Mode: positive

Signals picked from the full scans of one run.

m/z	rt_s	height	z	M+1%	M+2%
110.002	44	8.1e2	-	-	-
184.959	44	2.1e2	-	-	-
384.906	44	1.9e2	-	-	-
128.023	44	1.7e2	-	-	-
414.857	44	1.3e2	-	-	-
214.913	44	1.0e2	-	-	-
441.853	44	9.6e1	-	-	-
140.963	44	3.1e2	-	-	-
231.922	44	1.5e2	-	-	-
255.935	44	9.8e1	-	-	-
320.852	46	1.1e3	-	-	-
236.900	46	2.6e2	-	-	-
542.697	47	4.3e2	-	-	-
274.865	47	4.3e2	-	-	-
544.695	47	2.8e2	-	-	-
442.774	47	2.5e2	-	-	-
190.911	47	1.8e2	-	-	-
528.722	47	1.5e2	-	-	-
610.678	47	1.0e2	-	-	-
458.742	47	4.4e2	-	-	-
380.747	47	3.6e2	-	-	-
616.631	47	2.1e2	-	-	-
700.591	47	1.9e2	-	-	-
358.821	47	9.6e1	-	-	-
290.835	48	2.4e3	1	5	34
206.878	48	1.5e3	-	-	-
122.926	48	1.0e3	-	-	-
208.881	48	5.0e2	-	-	-
464.703	48	2.1e2	-	-	-
124.926	48	2.1e2	-	-	-
706.551	48	1.5e2	-	-	-
634.612	48	1.4e2	-	-	-
808.484	48	1.2e2	-	-	-
294.837	48	1.1e2	-	-	-
196.872	48	9.4e1	-	-	-
112.900	49	5.2e2	-	-	-
204.869	49	1.9e2	-	-	-
104.105	50	6.5e2	-	-	-
222.025	50	3.3e2	-	-	-
185.032	50	2.7e2	-	-	-
171.017	50	2.3e2	-	-	-
175.118	50	2.1e2	-	-	-
296.054	50	1.1e2	-	-	-
184.071	50	2.4e2	-	-	-
446.739	50	1.2e2	-	-	-
305.121	50	9.6e1	-	-	-
348.762	50	9.1e1	-	-	-
258.103	51	1.9e2	-	-	-
148.059	51	5.7e2	-	-	-
102.059	51	1.3e2	-	-	-
215.014	52	3.8e2	-	-	-
104.074	52	2.0e2	-	-	-
147.077	52	3.1e2	-	-	-
219.023	52	2.3e2	-	-	-
177.063	52	9.2e1	-	-	-
455.089	53	1.1e3	-	-	-
457.090	54	1.7e2	-	-	-
293.052	54	9.9e2	-	-	-
294.059	54	1.3e2	-	-	-
116.070	55	4.9e2	-	-	-
476.141	55	9.8e1	-	-	-
348.052	56	1.1e3	1	15	-
276.110	56	4.9e2	-	-	-
723.141	56	4.4e2	1	25	-
325.099	56	3.1e2	-	-	-
277.098	56	2.3e2	-	-	-
707.162	56	1.6e2	1	34	-
123.058	56	1.6e2	-	-	-
127.042	56	1.6e2	-	-	-
1065.223	56	1.5e2	1	55	-
514.098	56	1.2e2	-	-	-
161.094	56	1.2e2	-	-	-
145.054	56	9.8e1	-	-	-
364.051	56	9.8e1	-	-	-
279.038	56	8.5e1	-	-	-
381.042	56	3.3e3	-	-	-
382.058	56	1.1e3	-	-	-
383.058	56	8.9e2	1	15	-
365.086	56	7.5e2	-	-	-
263.009	56	4.7e2	1	12	-
484.090	56	2.3e2	-	-	-
503.176	56	1.6e2	1	25	-
613.116	56	1.4e2	-	-	-
366.094	56	1.3e2	-	-	-
145.051	56	9.1e1	-	-	-
460.177	57	3.0e2	-	-	-
859.056	57	1.0e2	-	-	-
516.976	58	1.6e2	-	-	-
118.089	58	3.0e2	1	7	-
277.022	58	1.5e2	-	-	-
242.982	60	4.9e2	-	-	-
118.090	79	2.1e2	-	-	-
484.089	79	2.5e2	-	-	-
277.022	79	9.6e1	-	-	-
349.057	80	1.8e2	-	-	-
364.049	80	1.2e2	-	-	-
133.035	86	1.1e2	-	-	-
150.060	86	1.7e2	-	-	-
169.014	89	2.0e2	1	11	-
169.012	89	2.5e2	-	-	-
242.985	90	2.4e2	-	-	-
449.947	90	9.2e1	-	-	-
393.965	91	3.1e2	-	-	-
440.965	91	9.4e1	-	-	-
129.021	91	2.2e2	-	-	-
437.948	91	2.2e2	-	-	-
139.004	91	2.1e2	-	-	-
438.957	91	2.1e2	-	-	-
409.000	91	1.2e2	-	-	-
337.075	93	1.7e2	-	-	-
123.047	108	4.0e2	1	12	-
322.069	109	4.5e2	-	-	-
322.576	109	1.4e2	-	-	-
643.124	109	4.0e2	-	-	-
330.049	109	1.4e2	-	-	-
229.153	111	9.2e1	-	-	-
101.028	112	1.1e2	-	-	-
182.075	113	7.7e2	-	-	-
165.052	113	5.4e2	-	-	-
136.078	113	3.5e2	-	-	-
183.084	113	1.4e2	-	-	-
613.119	113	6.0e2	1	28	-
307.066	113	5.1e2	1	27	-
346.042	113	1.4e2	-	-	-
484.091	113	1.4e2	-	-	-
147.047	113	1.2e2	-	-	-
355.057	113	9.4e1	-	-	-
269.154	114	9.0e1	-	-	-
348.056	117	3.7e2	1	14	-
132.099	118	5.8e2	-	-	-
269.100	119	4.7e2	-	-	-
136.063	119	4.1e2	1	10	-
133.107	122	1.3e2	-	-	-
132.097	123	7.0e2	-	-	-
346.098	127	1.3e2	-	-	-
334.146	127	1.3e2	-	-	-
346.101	127	1.0e2	-	-	-
229.149	129	1.5e2	-	-	-
150.057	134	9.5e1	-	-	-
160.078	135	1.0e2	-	-	-
160.076	136	1.1e2	-	-	-
538.094	139	1.0e2	-	-	-
247.125	148	1.4e2	-	-	-
349.979	151	1.3e2	-	-	-
167.090	153	3.6e2	-	-	-
121.087	153	2.7e2	-	-	-
131.053	153	1.4e2	-	-	-
149.061	153	9.4e1	-	-	-
368.080	157	8.4e1	-	-	-
384.096	158	1.5e2	-	-	-
203.138	159	1.1e2	-	-	-
202.108	162	1.2e2	-	-	-
404.134	163	1.3e2	-	-	-
219.129	164	2.9e2	-	-	-
404.128	166	1.1e2	-	-	-
219.048	167	1.5e2	-	-	-
219.046	171	1.8e2	-	-	-
233.146	171	1.4e2	-	-	-
203.137	172	1.7e2	-	-	-
474.144	176	9.1e2	1	26	-
243.130	176	8.6e1	-	-	-
298.087	182	2.9e2	-	-	-
501.095	183	1.6e2	-	-	-
231.166	185	1.2e2	-	-	-
235.141	186	1.1e2	-	-	-
229.151	187	1.0e2	1	13	-
448.166	188	1.2e3	1	25	-
189.071	191	2.4e2	-	-	-
205.091	192	6.7e2	-	-	-
206.097	192	1.4e2	-	-	-
146.064	192	9.1e1	-	-	-
307.157	194	2.1e2	-	-	-
561.204	196	4.7e2	1	30	-
359.218	198	1.3e2	-	-	-
231.165	201	2.9e2	-	-	-
730.106	202	8.7e1	-	-	-
158.963	208	8.7e1	-	-	-
611.126	211	1.2e2	-	-	-
347.121	213	1.0e2	-	-	-
438.169	214	1.1e2	-	-	-
693.030	216	2.3e2	1	30	22
581.102	216	5.4e3	-	-	-
582.115	216	2.1e3	1	28	7
613.091	216	1.5e2	1	36	-
1162.200	216	1.2e2	-	-	-
580.108	217	1.3e2	-	-	-
579.094	217	1.0e2	-	-	-
177.055	219	1.7e2	-	-	-
449.084	220	9.3e1	-	-	-
158.963	226	8.7e1	-	-	-
265.146	227	1.3e2	-	-	-
582.116	228	4.4e3	1	38	8
1741.281	228	3.5e2	-	-	-
1161.198	228	3.4e2	1	61	29
580.105	228	2.9e2	-	-	-
563.103	228	2.7e2	1	33	-
613.103	228	1.9e2	1	33	12
1743.281	228	1.5e2	-	-	-
1215.106	228	1.4e2	1	53	-
608.069	228	9.7e1	-	-	-
